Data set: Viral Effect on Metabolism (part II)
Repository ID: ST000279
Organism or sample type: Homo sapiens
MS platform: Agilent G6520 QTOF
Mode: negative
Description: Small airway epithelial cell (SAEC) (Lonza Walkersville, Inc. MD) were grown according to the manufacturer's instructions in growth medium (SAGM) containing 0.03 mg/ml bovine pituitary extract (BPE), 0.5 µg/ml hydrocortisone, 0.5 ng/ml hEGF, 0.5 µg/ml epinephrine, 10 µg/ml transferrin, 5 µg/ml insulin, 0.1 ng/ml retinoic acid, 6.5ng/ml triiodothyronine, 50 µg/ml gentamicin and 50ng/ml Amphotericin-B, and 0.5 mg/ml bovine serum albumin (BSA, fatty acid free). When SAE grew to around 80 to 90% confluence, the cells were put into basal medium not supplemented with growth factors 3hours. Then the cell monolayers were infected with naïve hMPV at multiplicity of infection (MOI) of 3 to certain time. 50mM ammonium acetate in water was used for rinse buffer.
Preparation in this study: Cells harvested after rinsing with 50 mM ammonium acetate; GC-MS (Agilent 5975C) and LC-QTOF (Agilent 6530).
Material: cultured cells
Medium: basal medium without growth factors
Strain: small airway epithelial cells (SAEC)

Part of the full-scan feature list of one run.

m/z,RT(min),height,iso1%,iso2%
443.091,27.73,1.5e3,-,-
306.157,27.73,1.4e3,-,-
491.296,27.73,1.4e3,-,-
575.281,27.73,1.2e3,-,-
195.039,27.74,2.6e3,-,-
517.294,27.74,1.4e3,-,-
350.113,27.74,1.4e3,-,-
488.295,27.74,1.4e3,-,-
305.164,27.74,1.3e3,-,-
372.112,27.74,1.2e3,-,-
458.276,27.76,1.3e3,-,-
345.092,27.78,2.1e3,-,-
380.981,27.78,1.7e3,-,-
462.286,27.79,2.4e3,-,-
490.298,27.79,1.6e3,-,-
235.108,27.79,1.6e3,-,-
287.229,27.79,1.5e3,-,-
593.335,27.79,1.5e3,-,-
168.971,27.79,1.2e3,-,-
254.074,27.81,1.6e3,-,-
248.050,27.81,1.3e3,-,-
287.048,27.83,2.4e3,-,-
233.926,27.83,1.6e3,-,-
650.414,27.83,1.4e3,-,-
589.358,27.83,1.2e3,-,-
419.267,27.86,2.0e3,-,-
590.346,27.86,1.6e3,-,-
289.121,27.88,1.6e3,-,-
441.111,27.88,1.4e3,-,-
436.273,27.88,1.4e3,-,-
215.039,27.89,1.6e3,-,-
375.197,27.89,1.3e3,-,-
455.120,27.91,1.4e3,-,-
409.276,27.91,1.3e3,-,-
593.341,27.91,1.2e3,-,-
276.223,27.93,2.1e3,-,-
517.284,27.93,1.5e3,-,-
210.919,27.94,1.8e3,-,-
277.059,27.94,1.7e3,-,-
489.296,27.96,2.3e3,-,-
419.257,27.96,1.5e3,-,-
490.308,27.98,1.6e3,-,-
341.028,27.98,1.5e3,-,-
234.928,27.98,1.3e3,-,-
574.308,27.98,1.2e3,-,-
502.255,27.98,1.2e3,-,-
497.277,27.99,1.7e3,-,-
287.230,27.99,1.6e3,-,-
269.244,27.99,1.4e3,-,-
539.314,28.01,1.4e3,-,-
650.423,28.01,1.4e3,-,-
600.373,28.01,1.3e3,-,-
244.989,28.01,1.2e3,-,-
145.035,28.03,2.0e3,-,-
504.237,28.03,1.3e3,-,-
339.201,28.03,1.3e3,-,-
429.268,28.03,1.2e3,-,-
352.094,28.06,2.0e3,-,-
499.279,28.06,1.4e3,-,-
430.251,28.08,1.6e3,-,-
490.300,28.08,1.5e3,-,-
306.152,28.08,1.3e3,-,-
289.122,28.09,1.8e3,-,-
445.281,28.09,1.8e3,-,-
366.155,28.09,1.3e3,-,-
363.209,28.09,1.2e3,-,-
593.338,28.09,1.2e3,-,-
327.019,28.13,2.3e3,-,-
195.041,28.13,2.2e3,-,-
419.258,28.14,1.7e3,-,-
364.237,28.16,1.5e3,-,-
277.061,28.16,1.4e3,-,-
566.313,28.16,1.3e3,-,-
462.283,28.18,2.1e3,-,-
388.137,28.18,1.5e3,-,-
623.370,28.18,1.4e3,-,-
428.265,28.18,1.4e3,-,-
223.026,28.18,1.3e3,-,-
515.292,28.18,1.2e3,-,-
610.353,28.19,1.3e3,-,-
529.278,28.21,1.2e3,-,-
235.108,28.23,1.6e3,-,-
420.256,28.23,1.5e3,-,-
322.210,28.24,1.2e3,-,-
637.367,28.26,1.4e3,-,-
306.155,28.28,1.4e3,-,-
248.056,28.28,1.4e3,-,-
441.106,28.28,1.2e3,-,-
372.114,28.29,1.5e3,-,-
650.407,28.29,1.3e3,-,-
663.362,28.29,1.3e3,-,-
415.263,28.33,1.6e3,-,-
457.288,28.33,1.6e3,-,-
513.283,28.33,1.3e3,-,-
476.324,28.34,2.5e3,-,-
217.104,28.34,1.4e3,-,-
491.303,28.34,1.4e3,-,-
617.360,28.34,1.3e3,-,-
429.266,28.34,1.2e3,-,-
590.342,28.36,1.3e3,-,-
415.157,28.36,1.2e3,-,-
446.270,28.38,1.8e3,-,-
366.108,28.38,1.4e3,-,-
309.082,28.39,1.7e3,-,-
445.278,28.39,1.6e3,-,-
208.937,28.41,1.5e3,-,-
450.301,28.41,1.5e3,-,-
633.391,28.43,1.3e3,-,-
365.228,28.44,2.2e3,-,-
287.102,28.44,2.1e3,-,-
269.243,28.44,1.3e3,-,-
590.353,28.44,1.3e3,-,-
234.054,28.46,1.5e3,-,-
757.435,28.46,1.2e3,-,-
487.287,28.49,1.7e3,-,-
248.057,28.49,1.5e3,-,-
563.357,28.49,1.2e3,-,-
254.075,28.51,1.6e3,-,-
287.222,28.51,1.3e3,-,-
441.108,28.53,1.3e3,-,-
173.079,28.53,1.3e3,-,-
307.015,28.54,2.2e3,-,-
940.001,28.54,2.1e3,-,-
490.301,28.54,1.5e3,-,-
235.106,28.54,1.4e3,-,-
286.914,28.54,1.4e3,-,-
477.307,28.54,1.3e3,-,-
191.023,28.54,1.3e3,-,-
497.278,28.56,1.3e3,-,-
566.321,28.56,1.3e3,-,-
195.039,28.58,2.2e3,-,-
337.233,28.58,1.7e3,-,-
194.987,28.58,1.6e3,-,-
445.282,28.58,1.6e3,-,-
365.232,28.59,2.4e3,-,-
441.117,28.59,1.4e3,-,-
504.237,28.59,1.2e3,-,-
621.356,28.61,1.3e3,-,-
307.160,28.63,1.4e3,-,-
591.339,28.64,2.1e3,-,-
592.332,28.68,1.9e3,-,-
444.260,28.71,1.4e3,-,-
388.133,28.71,1.4e3,-,-
352.039,28.73,2.6e3,-,-
383.121,28.73,2.5e3,-,-
366.154,28.73,1.4e3,-,-
624.391,28.73,1.3e3,-,-
339.201,28.73,1.3e3,-,-
289.120,28.74,1.5e3,-,-
235.110,28.74,1.4e3,-,-
625.391,28.76,1.6e3,-,-
267.040,28.76,1.2e3,-,-
474.283,28.78,1.7e3,-,-
372.113,28.78,1.6e3,-,-
287.225,28.78,1.4e3,-,-
590.344,28.78,1.3e3,-,-
450.307,28.79,1.3e3,-,-
234.050,28.79,1.3e3,-,-
261.061,28.81,2.1e3,-,-
295.180,28.81,2.0e3,-,-
195.042,28.81,1.9e3,-,-
633.385,28.81,1.2e3,-,-
476.317,28.83,1.9e3,-,-
366.109,28.83,1.6e3,-,-
419.258,28.86,1.6e3,-,-
428.265,28.86,1.4e3,-,-
409.203,28.86,1.2e3,-,-
287.048,28.91,2.0e3,-,-
268.155,28.91,1.5e3,-,-
446.276,28.93,2.1e3,-,-
621.355,28.93,1.2e3,-,-
445.284,28.96,1.3e3,-,-
476.319,28.98,2.0e3,-,-
489.304,28.99,1.9e3,-,-
443.090,28.99,1.6e3,-,-
450.299,28.99,1.3e3,-,-
277.058,29.01,2.1e3,-,-
194.059,29.01,2.0e3,-,-
309.084,29.01,1.5e3,-,-
326.025,29.01,1.2e3,-,-
341.029,29.03,1.9e3,-,-
234.053,29.03,1.5e3,-,-
365.238,29.04,1.9e3,-,-
272.031,29.04,1.3e3,-,-
287.221,29.04,1.2e3,-,-
195.041,29.08,1.8e3,-,-
441.110,29.09,1.4e3,-,-
420.245,29.09,1.3e3,-,-
235.107,29.09,1.3e3,-,-
258.923,29.13,2.1e3,-,-
210.919,29.13,1.5e3,-,-
268.154,29.13,1.4e3,-,-
419.253,29.13,1.4e3,-,-
420.253,29.14,1.3e3,-,-
315.251,29.16,1.4e3,-,-
590.352,29.16,1.4e3,-,-
178.047,29.18,1.6e3,-,-
564.338,29.18,1.5e3,-,-
261.060,29.19,2.1e3,-,-
487.289,29.19,1.6e3,-,-
